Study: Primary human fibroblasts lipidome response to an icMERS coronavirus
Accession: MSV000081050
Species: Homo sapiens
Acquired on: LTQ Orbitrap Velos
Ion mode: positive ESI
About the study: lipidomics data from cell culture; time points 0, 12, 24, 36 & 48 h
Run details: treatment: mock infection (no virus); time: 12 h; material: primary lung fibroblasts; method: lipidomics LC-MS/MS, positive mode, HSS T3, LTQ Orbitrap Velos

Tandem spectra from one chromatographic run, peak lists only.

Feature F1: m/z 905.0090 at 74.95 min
major, > 30 %	887.9841
moderate, 10–30 %	886.8483
minor, ≤ 10 %	603.6113,605.7311

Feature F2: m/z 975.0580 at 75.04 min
major, > 30 %	958.2734
minor, ≤ 10 %	901.1519,940.0490,945.5930,957.3655

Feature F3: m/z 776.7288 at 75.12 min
major, > 30 %	184.0736
moderate, 10–30 %	185.0775,385.2744

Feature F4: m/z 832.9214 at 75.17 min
major, > 30 %	184.0736
moderate, 10–30 %	832.9233
minor, ≤ 10 %	185.0767,223.9834,600.0345,649.5219,710.6933,788.1076

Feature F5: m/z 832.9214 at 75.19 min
major, > 30 %	465.5304,815.0065,816.1216
moderate, 10–30 %	183.9994,356.1033,561.6703,608.7005,773.7195,774.7655
minor, ≤ 10 %	295.3494,355.1792,430.0994,524.6646,535.7851,537.9278,550.7382,563.6345,575.6462,576.9385,580.3152,592.9275,605.6490,649.6577,662.7019,667.6743,721.5003,745.6577,772.9073

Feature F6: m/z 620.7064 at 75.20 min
major, > 30 %	620.7076
moderate, 10–30 %	619.6954
minor, ≤ 10 %	620.5265,620.8862,620.9270,620.9731

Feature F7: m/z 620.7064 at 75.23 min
major, > 30 %	620.8685
moderate, 10–30 %	619.9387

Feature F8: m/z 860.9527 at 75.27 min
major, > 30 %	843.9926
moderate, 10–30 %	842.9205
minor, ≤ 10 %	718.8012,801.7002,802.7217

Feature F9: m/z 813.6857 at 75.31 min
major, > 30 %	183.9773,795.8287
minor, ≤ 10 %	795.1659

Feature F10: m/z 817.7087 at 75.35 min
major, > 30 %	184.0737
moderate, 10–30 %	185.0771
minor, ≤ 10 %	186.0780

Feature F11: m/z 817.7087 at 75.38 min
major, > 30 %	183.9705,799.8112
moderate, 10–30 %	185.0043
minor, ≤ 10 %	186.0490

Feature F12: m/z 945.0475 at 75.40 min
major, > 30 %	926.8710,928.1296
minor, ≤ 10 %	211.2104,225.1404,882.8544,884.5145,910.1313

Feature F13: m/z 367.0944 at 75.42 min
major, > 30 %	238.8108,268.1537,286.6902,302.2477

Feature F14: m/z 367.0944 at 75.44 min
major, > 30 %	309.0069,349.2954
moderate, 10–30 %	340.1584
minor, ≤ 10 %	307.1814,331.3869,350.2818

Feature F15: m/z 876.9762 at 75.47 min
major, > 30 %	184.0737,876.9776
minor, ≤ 10 %	577.5220,603.5313,857.9612

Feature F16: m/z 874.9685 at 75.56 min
major, > 30 %	856.9678,857.9609
moderate, 10–30 %	562.8198,618.7457,815.7679
minor, ≤ 10 %	563.6912,575.6224,577.6044,590.9944,601.7293,638.8414,816.7828,840.0153

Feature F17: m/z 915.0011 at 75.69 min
major, > 30 %	897.1806,898.1029
moderate, 10–30 %	606.8220,855.7198,856.8458,880.0182
minor, ≤ 10 %	409.2128,616.7755,639.7137,643.9305,709.7559,731.5963,816.9302,837.8524,838.7266,854.6283,871.9058,878.6447,886.1249,896.1838

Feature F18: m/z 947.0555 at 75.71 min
major, > 30 %	930.0950
moderate, 10–30 %	886.8538,928.4876,929.3511
minor, ≤ 10 %	675.7441,861.8163,885.6607,902.0374,906.0214

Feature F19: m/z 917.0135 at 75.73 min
major, > 30 %	898.8990,900.0201
moderate, 10–30 %	608.7488,857.6556,858.6897
minor, ≤ 10 %	639.0295,730.6438,832.7164,856.5580,882.0393,900.7094

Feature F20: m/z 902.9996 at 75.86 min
major, > 30 %	590.8245,885.1450,886.1016
moderate, 10–30 %	591.7402,646.8731,647.8397
minor, ≤ 10 %	603.6938

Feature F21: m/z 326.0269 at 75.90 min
major, > 30 %	266.1147,267.0640,307.3347,308.2499,309.3617
moderate, 10–30 %	123.0918,183.1245,194.2328,225.2540,251.2181,253.1459,279.2848,281.2948,282.1286,284.1750,290.2939,291.3001,318.3666
minor, ≤ 10 %	112.0735,154.9259,160.1872,173.1735,175.0825,238.2096,261.2708,264.2983,268.1228,298.2277

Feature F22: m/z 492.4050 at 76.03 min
major, > 30 %	447.3115,474.4188,475.4666
moderate, 10–30 %	432.3418,434.3215,436.8363,484.0121
minor, ≤ 10 %	165.9809,307.1103,374.3803,379.2809,385.3314,414.4695,418.4509,421.4098,429.8295,445.7011,450.2524,462.2225

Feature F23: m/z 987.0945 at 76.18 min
major, > 30 %	969.6697,970.3045
moderate, 10–30 %	225.1989,678.7108,903.0886,968.8372
minor, ≤ 10 %	211.2674,286.2182,370.4459,479.8315,490.7381,512.7602,679.7767,715.8972,803.7564,810.2463,813.8535,845.0512,866.2624,875.0302,883.5994,885.2414,911.9294,927.9252,929.8545,951.1671,962.1711,977.8004

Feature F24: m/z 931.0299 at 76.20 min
major, > 30 %	618.8575,913.2082,914.2297
moderate, 10–30 %	619.9370,646.8599,647.9189
minor, ≤ 10 %	590.8600

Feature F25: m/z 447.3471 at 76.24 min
major, > 30 %	141.0089,289.0758,307.1682
moderate, 10–30 %	85.0553,99.0363
minor, ≤ 10 %	148.9151

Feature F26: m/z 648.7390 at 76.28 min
major, > 30 %	647.7266,648.7378
minor, ≤ 10 %	648.3702,648.4230,648.4713,648.5201,648.9193,648.9712

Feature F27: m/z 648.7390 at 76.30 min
major, > 30 %	647.8829,648.8581

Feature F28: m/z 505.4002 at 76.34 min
major, > 30 %	487.4501
moderate, 10–30 %	429.4054,445.3203,447.4208,488.5981,497.2830
minor, ≤ 10 %	333.3527,377.2540,392.7163,417.2621,420.4317,443.6682,463.4569,469.9427,470.6700,489.3148,496.3602

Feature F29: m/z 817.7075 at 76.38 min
major, > 30 %	184.0370,799.7603
moderate, 10–30 %	184.9828
minor, ≤ 10 %	185.9836

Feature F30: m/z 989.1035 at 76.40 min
major, > 30 %	972.0623
moderate, 10–30 %	970.9478
minor, ≤ 10 %	300.0923,326.3589,689.7380,736.4957,771.5238,783.8020,847.7065,872.8065,918.0191,928.9583,931.1152,946.9544,973.1801
